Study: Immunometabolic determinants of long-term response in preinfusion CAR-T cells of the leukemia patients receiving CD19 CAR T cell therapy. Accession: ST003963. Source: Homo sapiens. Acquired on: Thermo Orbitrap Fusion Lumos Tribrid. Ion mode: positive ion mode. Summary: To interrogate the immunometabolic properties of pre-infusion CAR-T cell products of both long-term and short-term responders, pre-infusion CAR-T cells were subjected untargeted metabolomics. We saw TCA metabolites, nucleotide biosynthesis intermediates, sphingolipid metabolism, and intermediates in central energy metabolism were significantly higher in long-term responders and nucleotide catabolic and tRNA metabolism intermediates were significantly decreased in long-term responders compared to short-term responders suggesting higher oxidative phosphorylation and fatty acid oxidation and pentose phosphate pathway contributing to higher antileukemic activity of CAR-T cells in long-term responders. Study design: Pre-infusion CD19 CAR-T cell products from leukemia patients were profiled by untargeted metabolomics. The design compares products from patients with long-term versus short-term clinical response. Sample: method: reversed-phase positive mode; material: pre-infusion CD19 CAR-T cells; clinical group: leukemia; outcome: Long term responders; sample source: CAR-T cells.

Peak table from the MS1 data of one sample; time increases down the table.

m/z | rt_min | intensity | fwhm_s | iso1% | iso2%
146.980 | 8.19 | 3.2e5 | 72 | - | -
139.988 | 8.20 | 9.5e5 | 3 | - | -
355.070 | 8.20 | 7.0e5 | 4 | 29 | 18
613.640 | 8.21 | 2.7e5 | 73 | - | -
154.990 | 8.22 | 4.7e5 | 59 | - | -
790.559 | 8.22 | 3.1e5 | 54 | - | -
259.209 | 8.22 | 2.5e5 | 32 | - | -
172.169 | 8.22 | 2.2e5 | 4 | - | -
604.539 | 8.22 | 1.8e5 | 65 | - | -
642.666 | 8.23 | 4.2e5 | 65 | - | -
122.096 | 8.24 | 1.5e6 | 5 | - | -
139.988 | 8.24 | 1.0e6 | 3 | - | -
138.995 | 8.24 | 1.7e5 | 39 | - | -
802.662 | 8.25 | 7.8e5 | 79 | - | -
144.982 | 8.25 | 7.3e5 | 36 | - | -
332.331 | 8.25 | 5.1e5 | 3 | - | -
628.538 | 8.25 | 2.6e5 | 64 | - | -
402.358 | 8.25 | 2.5e5 | 3 | - | -
851.398 | 8.25 | 2.1e5 | 5 | 72 | -
369.262 | 8.25 | 1.7e5 | 10 | - | -
227.201 | 8.26 | 9.9e5 | 3 | 15 | -
633.139 | 8.26 | 5.1e5 | 3 | - | -
800.648 | 8.26 | 4.3e5 | 87 | - | -
605.550 | 8.26 | 3.6e5 | 55 | - | -
191.180 | 8.26 | 3.0e5 | 5 | - | -
355.266 | 8.26 | 2.4e5 | 23 | - | -
644.681 | 8.26 | 2.0e5 | 32 | - | -
400.342 | 8.28 | 1.4e6 | 3 | 28 | -
139.988 | 8.28 | 1.0e6 | 4 | - | -
124.052 | 8.28 | 9.2e5 | 7 | - | -
123.055 | 8.28 | 7.6e5 | 11 | - | -
251.128 | 8.28 | 6.6e5 | 3 | - | -
195.102 | 8.28 | 2.2e5 | 6 | - | -
119.085 | 8.28 | 1.0e6 | 6 | 10 | -
281.138 | 8.28 | 3.6e5 | 6 | - | -
295.117 | 8.28 | 1.6e5 | 5 | - | -
432.238 | 8.29 | 1.3e6 | 3 | 26 | -
614.643 | 8.29 | 1.0e6 | 73 | - | -
453.168 | 8.29 | 7.0e5 | 7 | - | -
460.270 | 8.29 | 6.5e5 | 5 | 29 | -
473.265 | 8.29 | 5.1e5 | 3 | - | -
488.301 | 8.29 | 3.6e5 | 3 | 24 | -
437.214 | 8.29 | 2.9e5 | 2 | - | -
439.199 | 8.29 | 2.8e5 | 6 | - | -
502.293 | 8.29 | 2.7e5 | 4 | 29 | -
397.201 | 8.29 | 2.1e5 | 5 | - | -
135.117 | 8.29 | 1.7e5 | 10 | - | -
432.259 | 8.30 | 1.0e6 | 3 | 22 | -
337.105 | 8.30 | 1.9e5 | 3 | - | -
552.411 | 8.30 | 1.9e5 | 4 | - | -
295.227 | 8.31 | 1.1e6 | 5 | 14 | -
335.220 | 8.31 | 5.5e5 | 5 | 20 | -
736.449 | 8.31 | 4.1e5 | 3 | 27 | -
288.253 | 8.31 | 3.7e5 | 3 | - | -
149.060 | 8.31 | 2.8e5 | 4 | - | -
508.384 | 8.31 | 2.4e5 | 5 | - | -
284.331 | 8.31 | 1.9e5 | 2 | - | -
283.263 | 8.31 | 1.6e5 | 4 | - | -
378.212 | 8.32 | 8.9e5 | 3 | 22 | -
376.306 | 8.32 | 3.0e5 | 5 | - | -
420.332 | 8.32 | 2.9e5 | 5 | 26 | -
464.358 | 8.34 | 3.0e5 | 6 | 30 | -
139.988 | 8.35 | 1.1e6 | 2 | - | -
603.535 | 8.35 | 3.4e5 | 62 | - | -
830.684 | 8.35 | 2.6e5 | 76 | - | -
170.096 | 8.35 | 2.1e5 | 3 | - | -
162.907 | 8.35 | 1.5e5 | 21 | - | -
426.358 | 8.36 | 4.6e5 | 3 | 24 | -
115.964 | 8.36 | 1.9e5 | 64 | - | -
362.218 | 8.36 | 1.5e5 | 3 | - | -
494.812 | 8.37 | 2.8e5 | 2 | - | -
181.159 | 8.37 | 2.4e5 | 69 | - | -
630.554 | 8.37 | 1.5e5 | 37 | - | -
139.988 | 8.38 | 1.3e6 | 3 | - | -
124.052 | 8.38 | 8.8e5 | 12 | - | -
141.959 | 8.38 | 8.6e5 | 22 | - | -
182.985 | 8.38 | 7.3e5 | 67 | - | -
184.986 | 8.38 | 6.6e5 | 85 | - | -
165.983 | 8.38 | 3.5e5 | 15 | - | -
223.988 | 8.38 | 3.1e5 | 56 | - | -
172.956 | 8.38 | 1.8e5 | 45 | - | -
392.255 | 8.39 | 1.0e6 | 3 | 23 | -
627.535 | 8.39 | 5.2e5 | 70 | - | -
186.981 | 8.39 | 2.7e5 | 80 | - | -
376.260 | 8.39 | 2.6e5 | 3 | - | -
341.214 | 8.39 | 1.7e5 | 29 | - | -
178.286 | 8.40 | 5.3e5 | 8 | - | -
629.549 | 8.40 | 2.7e5 | 62 | - | -
791.563 | 8.40 | 1.6e5 | 15 | - | -
631.565 | 8.40 | 1.6e5 | 28 | - | -
326.378 | 8.41 | 2.2e5 | 2 | - | -
111.020 | 8.42 | 1.0e6 | 12 | - | -
612.628 | 8.42 | 6.2e5 | 68 | - | -
327.253 | 8.42 | 3.3e5 | 8 | - | -
354.285 | 8.42 | 2.2e5 | 3 | - | -
267.196 | 8.42 | 1.8e5 | 4 | - | -
397.240 | 8.42 | 1.5e5 | 9 | - | -
611.625 | 8.42 | 1.5e5 | 45 | - | -
124.087 | 8.44 | 5.5e5 | 3 | - | -
358.368 | 8.44 | 4.5e5 | 3 | - | -
367.246 | 8.44 | 3.4e5 | 11 | - | -
111.092 | 8.44 | 1.5e5 | 5 | - | -
139.988 | 8.45 | 1.2e6 | 4 | - | -
430.389 | 8.46 | 1.5e6 | 4 | 26 | -
460.270 | 8.46 | 1.6e5 | 3 | - | -
453.168 | 8.46 | 3.4e5 | 3 | 30 | -
368.353 | 8.46 | 2.5e5 | 3 | - | -
295.227 | 8.47 | 6.0e5 | 4 | 22 | -
123.055 | 8.48 | 6.9e5 | 4 | - | -
297.083 | 8.48 | 2.9e5 | 5 | - | -
200.201 | 8.49 | 9.5e5 | 3 | 14 | -
477.180 | 8.49 | 1.8e5 | 3 | - | -
197.154 | 8.50 | 2.5e5 | 44 | - | -
355.230 | 8.50 | 2.3e5 | 26 | - | -
124.087 | 8.51 | 9.2e5 | 3 | - | -
293.175 | 8.51 | 2.8e5 | 3 | - | -
139.988 | 8.52 | 9.4e5 | 3 | - | -
353.251 | 8.52 | 3.3e5 | 43 | 23 | -
111.020 | 8.53 | 1.1e6 | 14 | - | -
526.293 | 8.53 | 5.6e5 | 3 | 35 | -
219.195 | 8.54 | 3.0e5 | 3 | - | -
618.349 | 8.54 | 2.3e5 | 3 | 41 | -
123.055 | 8.55 | 7.5e5 | 3 | - | -
178.285 | 8.55 | 4.8e5 | 6 | - | -
369.183 | 8.56 | 1.1e6 | 3 | 20 | -
124.052 | 8.56 | 8.1e5 | 4 | - | -
360.363 | 8.56 | 3.0e5 | 3 | - | -
178.282 | 8.56 | 2.9e5 | 3 | - | -
386.209 | 8.56 | 2.1e5 | 3 | - | -
646.474 | 8.56 | 2.0e5 | 3 | - | -
313.120 | 8.56 | 1.8e5 | 3 | - | -
124.087 | 8.57 | 1.3e6 | 2 | - | -
325.201 | 8.57 | 5.2e5 | 3 | 26 | -
577.519 | 8.59 | 2.9e5 | 75 | - | -
602.448 | 8.59 | 2.4e5 | 3 | 41 | -
139.988 | 8.60 | 9.2e5 | 5 | - | -
361.274 | 8.60 | 3.6e5 | 3 | - | -
558.421 | 8.60 | 3.5e5 | 3 | - | -
732.611 | 8.60 | 3.2e5 | 48 | 38 | -
750.464 | 8.60 | 1.5e5 | 2 | - | -
178.285 | 8.61 | 5.4e5 | 3 | - | -
428.374 | 8.61 | 4.0e5 | 3 | 35 | -
546.354 | 8.61 | 2.7e5 | 17 | - | -
435.779 | 8.61 | 1.7e5 | 5 | 45 | -
128.118 | 8.61 | 1.6e5 | 6 | - | -
514.395 | 8.62 | 3.2e5 | 4 | - | -
526.293 | 8.62 | 1.9e5 | 3 | - | -
727.632 | 8.62 | 1.9e5 | 63 | - | -
470.369 | 8.63 | 4.6e5 | 3 | - | -
493.335 | 8.63 | 2.9e5 | 38 | - | -
426.343 | 8.64 | 3.6e5 | 3 | 29 | -
312.363 | 8.64 | 2.1e5 | 3 | - | -
327.078 | 8.64 | 8.7e5 | 3 | 19 | -
382.316 | 8.65 | 2.6e5 | 4 | - | -
606.554 | 8.65 | 1.8e5 | 67 | - | -
429.249 | 8.66 | 4.7e5 | 3 | 16 | -
446.275 | 8.66 | 3.2e5 | 3 | - | -
321.264 | 8.66 | 1.8e5 | 3 | - | -
647.445 | 8.66 | 1.6e5 | 3 | - | -
502.293 | 8.69 | 4.3e5 | 3 | - | -
625.432 | 8.69 | 2.1e5 | 3 | - | -
703.575 | 8.70 | 9.5e5 | 63 | - | -
731.606 | 8.70 | 7.4e5 | 60 | - | -
528.309 | 8.70 | 6.1e5 | 3 | 23 | -
603.419 | 8.70 | 3.1e5 | 3 | 67 | -
729.591 | 8.70 | 2.4e5 | 34 | - | -
636.424 | 8.70 | 1.6e5 | 10 | - | -
279.232 | 8.71 | 7.4e5 | 4 | 23 | -
387.290 | 8.71 | 1.6e5 | 3 | - | -
139.988 | 8.72 | 9.9e5 | 6 | - | -
297.243 | 8.72 | 9.0e5 | 4 | 20 | -
124.052 | 8.72 | 8.0e5 | 11 | - | -
111.020 | 8.73 | 9.3e5 | 5 | - | -
544.340 | 8.73 | 5.1e5 | 4 | 43 | -
178.283 | 8.73 | 4.9e5 | 6 | - | -
311.222 | 8.73 | 3.5e5 | 4 | - | -
559.393 | 8.73 | 2.5e5 | 3 | 96 | -
581.406 | 8.73 | 2.2e5 | 3 | 77 | -
226.952 | 8.73 | 1.7e5 | 40 | - | -
241.187 | 8.73 | 2.3e5 | 22 | - | -
321.243 | 8.73 | 1.7e5 | 6 | - | -
537.380 | 8.74 | 3.6e5 | 3 | 45 | -
200.201 | 8.75 | 4.4e5 | 4 | - | -
244.198 | 8.75 | 2.2e5 | 28 | - | -
151.098 | 8.75 | 1.7e5 | 3 | - | -
515.367 | 8.76 | 4.0e5 | 3 | 54 | -
243.205 | 8.76 | 2.5e5 | 30 | - | -
178.285 | 8.77 | 5.2e5 | 3 | - | -
282.279 | 8.77 | 3.9e5 | 4 | 21 | -
399.193 | 8.77 | 3.0e5 | 3 | - | -
251.201 | 8.77 | 1.6e5 | 10 | - | -
776.578 | 8.77 | 1.6e5 | 3 | - | -
493.354 | 8.78 | 4.1e5 | 3 | 47 | -
269.211 | 8.78 | 2.1e5 | 5 | - | -
471.340 | 8.79 | 4.3e5 | 3 | 41 | -
554.288 | 8.79 | 2.3e5 | 3 | - | -
241.210 | 8.79 | 2.0e5 | 20 | - | -
267.172 | 8.80 | 7.3e5 | 3 | 11 | -
271.227 | 8.80 | 1.7e5 | 9 | - | -
111.020 | 8.81 | 8.1e5 | 4 | - | -
235.169 | 8.82 | 6.8e5 | 4 | - | -
449.327 | 8.82 | 2.9e5 | 4 | 41 | -
525.180 | 8.82 | 2.6e5 | 3 | - | -
139.988 | 8.82 | 9.4e5 | 8 | - | -
178.286 | 8.82 | 4.7e5 | 3 | - | -
632.364 | 8.82 | 3.3e5 | 3 | 30 | -
429.089 | 8.82 | 3.2e5 | 10 | - | -
367.246 | 8.82 | 2.3e5 | 3 | - | -
427.314 | 8.82 | 1.7e5 | 3 | 73 | -
204.138 | 8.83 | 1.3e6 | 3 | 12 | -
249.185 | 8.83 | 1.8e5 | 4 | - | -
243.202 | 8.84 | 2.5e5 | 29 | - | -
788.672 | 8.84 | 2.3e5 | 33 | - | -
704.578 | 8.85 | 3.8e5 | 61 | - | -
792.567 | 8.85 | 3.4e5 | 4 | 38 | -
750.543 | 8.85 | 2.8e5 | 34 | 55 | -
124.052 | 8.86 | 7.9e5 | 23 | - | -
241.217 | 8.86 | 1.6e5 | 28 | - | -
221.117 | 8.87 | 1.8e5 | 3 | - | -
530.288 | 8.88 | 5.2e5 | 3 | 23 | -
178.285 | 8.88 | 4.8e5 | 3 | - | -
748.540 | 8.88 | 3.0e5 | 4 | 46 | -
223.188 | 8.88 | 2.0e5 | 24 | - | -
704.517 | 8.90 | 2.7e5 | 5 | 42 | -
397.293 | 8.90 | 1.6e5 | 6 | - | -
675.544 | 8.91 | 3.0e5 | 39 | - | -
298.274 | 8.92 | 3.8e5 | 5 | - | -
660.490 | 8.92 | 3.5e5 | 4 | 35 | -
520.340 | 8.92 | 2.1e5 | 5 | - | -
178.283 | 8.93 | 4.4e5 | 5 | - | -
118.086 | 8.94 | 1.4e6 | 37 | - | -
139.988 | 8.94 | 1.1e6 | 5 | - | -
814.688 | 8.94 | 6.9e5 | 52 | - | -
616.463 | 8.94 | 5.4e5 | 3 | 33 | -
163.075 | 8.94 | 3.5e5 | 5 | - | -
769.557 | 8.94 | 3.4e5 | 52 | - | -
214.217 | 8.94 | 3.4e5 | 3 | - | -
394.329 | 8.94 | 2.8e5 | 3 | - | -
708.489 | 8.94 | 1.9e5 | 3 | - | -
372.347 | 8.94 | 1.6e5 | 2 | - | -
111.092 | 8.95 | 1.0e6 | 2 | - | -
429.089 | 8.95 | 4.1e5 | 4 | 37 | -
484.437 | 8.95 | 2.2e5 | 2 | - | -
140.082 | 8.96 | 1.1e6 | 2 | - | -
572.437 | 8.96 | 4.8e5 | 4 | 37 | -
664.462 | 8.96 | 2.7e5 | 4 | - | -
111.092 | 8.98 | 1.4e6 | 2 | - | -
110.071 | 8.98 | 1.2e6 | 3 | - | -
556.304 | 8.98 | 2.0e5 | 3 | - | -
139.988 | 8.99 | 1.3e6 | 4 | - | -
528.411 | 8.99 | 6.3e5 | 3 | 44 | -
620.437 | 8.99 | 3.3e5 | 3 | - | -
277.180 | 9.00 | 3.4e5 | 3 | - | -
262.144 | 9.00 | 2.5e5 | 3 | - | -
484.385 | 9.00 | 9.0e5 | 3 | 23 | -
178.283 | 9.00 | 5.3e5 | 4 | - | -
576.411 | 9.00 | 3.0e5 | 3 | 34 | -
837.681 | 9.00 | 2.8e5 | 35 | - | -
760.648 | 9.00 | 2.1e5 | 8 | - | -
778.536 | 9.00 | 1.7e5 | 18 | - | -
472.340 | 9.01 | 7.3e5 | 3 | - | -
440.358 | 9.01 | 7.3e5 | 3 | 30 | -
299.162 | 9.01 | 6.4e5 | 3 | - | -
421.233 | 9.01 | 3.0e5 | 3 | - | -
267.232 | 9.01 | 1.6e5 | 8 | - | -
532.385 | 9.02 | 3.5e5 | 3 | - | -
383.298 | 9.02 | 2.9e5 | 17 | - | -
725.531 | 9.02 | 1.8e5 | 35 | - | -
254.193 | 9.02 | 1.7e5 | 19 | - | -
423.331 | 9.02 | 1.7e5 | 2 | - | -
111.020 | 9.03 | 1.4e6 | 12 | - | -
100.510 | 9.03 | 3.7e5 | 68 | - | -
488.358 | 9.03 | 2.5e5 | 4 | - | -
140.082 | 9.04 | 1.2e6 | 2 | - | -
122.071 | 9.04 | 7.9e5 | 3 | - | -
396.332 | 9.04 | 5.9e5 | 3 | 21 | -
379.306 | 9.04 | 2.5e5 | 3 | - | -
373.295 | 9.04 | 2.4e5 | 3 | - | -
137.082 | 9.04 | 2.2e5 | 3 | - | -
308.280 | 9.04 | 1.6e5 | 4 | - | -
127.086 | 9.05 | 3.8e5 | 9 | - | -
335.279 | 9.05 | 2.9e5 | 3 | - | -
352.306 | 9.05 | 2.8e5 | 3 | - | -
291.253 | 9.05 | 2.7e5 | 3 | - | -
444.332 | 9.05 | 2.5e5 | 2 | - | -
400.306 | 9.05 | 1.6e5 | 2 | - | -
139.988 | 9.06 | 1.1e6 | 2 | - | -
112.018 | 9.06 | 5.6e5 | 75 | - | -
113.071 | 9.07 | 1.3e6 | 3 | - | -
123.055 | 9.07 | 6.9e5 | 117 | - | -
202.089 | 9.07 | 1.7e5 | 9 | - | -
130.097 | 9.08 | 2.4e5 | 7 | - | -
158.961 | 9.09 | 3.9e5 | 6 | - | -
200.201 | 9.09 | 2.1e5 | 4 | - | -
226.098 | 9.09 | 2.1e5 | 3 | - | -
186.956 | 9.09 | 2.1e5 | 5 | - | -
169.977 | 9.09 | 1.7e5 | 6 | - | -
215.977 | 9.09 | 1.6e5 | 14 | - | -
812.615 | 9.10 | 9.9e5 | 7 | 51 | -
112.087 | 9.10 | 9.8e5 | 6 | - | -
736.576 | 9.10 | 8.6e5 | 7 | - | -
787.668 | 9.10 | 6.3e5 | 7 | - | -
730.538 | 9.10 | 3.4e5 | 6 | - | -
128.118 | 9.11 | 1.1e6 | 7 | - | -
809.587 | 9.11 | 8.7e5 | 23 | - | -
780.553 | 9.11 | 8.3e5 | 23 | 53 | -
746.569 | 9.11 | 8.0e5 | 23 | 48 | -
785.654 | 9.11 | 7.1e5 | 7 | - | -
720.591 | 9.11 | 5.5e5 | 5 | 44 | -
812.672 | 9.11 | 4.0e5 | 6 | - | -
830.567 | 9.11 | 3.7e5 | 23 | - | -
536.613 | 9.11 | 3.3e5 | 6 | - | -
270.251 | 9.11 | 3.2e5 | 3 | - | -
530.325 | 9.11 | 3.0e5 | 3 | - | -
184.073 | 9.11 | 2.9e5 | 6 | - | -
815.634 | 9.11 | 2.1e5 | 7 | - | -
725.531 | 9.11 | 2.1e5 | 5 | - | -
646.380 | 9.11 | 1.8e5 | 2 | - | -
839.635 | 9.11 | 1.6e5 | 6 | - | -
805.555 | 9.11 | 5.5e5 | 34 | - | -
754.537 | 9.11 | 5.2e5 | 23 | 57 | -
137.082 | 9.11 | 4.6e5 | 10 | - | -
258.243 | 9.11 | 2.9e5 | 8 | - | -
829.555 | 9.11 | 2.4e5 | 6 | - | -
835.666 | 9.11 | 2.0e5 | 26 | - | -
394.329 | 9.11 | 1.8e5 | 3 | - | -
852.730 | 9.11 | 1.7e5 | 44 | - | -
354.337 | 9.11 | 1.7e5 | 3 | - | -
178.286 | 9.12 | 5.9e5 | 8 | - | -
130.134 | 9.12 | 2.1e5 | 12 | - | -
737.580 | 9.12 | 1.6e5 | 5 | - | -
113.071 | 9.13 | 1.5e6 | 2 | - | -
776.579 | 9.13 | 5.7e5 | 2 | 55 | -
484.437 | 9.13 | 4.4e5 | 5 | 38 | -
213.167 | 9.13 | 4.2e5 | 20 | - | -
486.452 | 9.13 | 3.8e5 | 6 | 31 | -
790.623 | 9.13 | 3.1e5 | 23 | - | -
323.277 | 9.13 | 2.5e5 | 21 | - | -
768.590 | 9.13 | 2.3e5 | 23 | - | -
258.225 | 9.13 | 2.0e5 | 8 | - | -
214.217 | 9.13 | 1.7e5 | 7 | - | -
802.594 | 9.13 | 1.5e5 | 11 | - | -
110.071 | 9.14 | 1.5e6 | 7 | - | -
339.271 | 9.14 | 1.4e6 | 36 | 23 | -
149.023 | 9.14 | 1.2e6 | 4 | - | -
223.064 | 9.14 | 8.7e5 | 3 | - | -
297.083 | 9.14 | 7.9e5 | 3 | 18 | -
279.159 | 9.14 | 7.2e5 | 4 | 21 | -
299.062 | 9.14 | 5.3e5 | 3 | - | -
141.983 | 9.14 | 5.1e5 | 86 | - | -
828.552 | 9.14 | 5.1e5 | 36 | - | -
248.059 | 9.14 | 4.5e5 | 3 | - | -
389.112 | 9.14 | 4.2e5 | 3 | - | -
341.287 | 9.14 | 4.2e5 | 29 | 27 | -
149.045 | 9.14 | 3.1e5 | 2 | - | -
281.051 | 9.14 | 2.5e5 | 3 | - | -
167.055 | 9.14 | 1.9e5 | 3 | - | -
195.160 | 9.14 | 1.7e5 | 10 | - | -
357.282 | 9.16 | 3.5e5 | 16 | 24 | -
255.232 | 9.16 | 1.5e5 | 14 | - | -
165.983 | 9.17 | 3.4e5 | 3 | - | -
111.020 | 9.19 | 1.3e6 | 6 | - | -
395.277 | 9.19 | 1.1e6 | 3 | - | -
355.284 | 9.20 | 1.0e6 | 3 | - | -
373.295 | 9.20 | 1.8e5 | 3 | - | -
368.425 | 9.21 | 3.5e5 | 3 | - | -
112.087 | 9.22 | 1.1e6 | 8 | - | -
706.538 | 9.22 | 1.0e6 | 23 | - | -
757.557 | 9.22 | 9.4e5 | 23 | - | -
178.284 | 9.22 | 8.5e5 | 2 | - | -
811.669 | 9.22 | 7.6e5 | 15 | - | -
139.988 | 9.22 | 7.6e5 | 8 | - | -
776.579 | 9.22 | 7.4e5 | 2 | 66 | -
802.727 | 9.22 | 6.5e5 | 23 | - | -
747.610 | 9.22 | 6.4e5 | 15 | 21 | -
720.554 | 9.22 | 6.2e5 | 4 | - | -
124.052 | 9.22 | 5.9e5 | 2 | - | -
829.745 | 9.22 | 5.5e5 | 4 | - | -
772.585 | 9.22 | 5.3e5 | 15 | - | -
814.630 | 9.22 | 4.6e5 | 15 | - | -
801.684 | 9.22 | 4.4e5 | 23 | - | -
748.583 | 9.22 | 3.8e5 | 15 | - | -
798.564 | 9.22 | 3.7e5 | 3 | - | -
831.572 | 9.22 | 2.8e5 | 4 | - | -
802.594 | 9.22 | 2.1e5 | 2 | - | -
202.089 | 9.22 | 2.1e5 | 8 | - | -
702.563 | 9.22 | 1.9e5 | 15 | - | -
835.602 | 9.22 | 1.6e5 | 27 | - | -
744.590 | 9.22 | 1.6e5 | 24 | - | -
849.774 | 9.22 | 1.6e5 | 15 | - | -
830.749 | 9.23 | 1.5e6 | 23 | - | -
416.353 | 9.23 | 3.1e5 | 7 | - | -
141.085 | 9.23 | 2.1e5 | 4 | - | -
796.621 | 9.23 | 1.8e5 | 15 | - | -
801.724 | 9.23 | 1.7e5 | 4 | - | -
197.103 | 9.24 | 3.8e5 | 4 | - | -
124.090 | 9.24 | 2.1e5 | 5 | - | -
122.071 | 9.25 | 1.4e6 | 8 | - | -
124.052 | 9.25 | 7.7e5 | 3 | - | -
135.079 | 9.25 | 3.2e5 | 4 | - | -
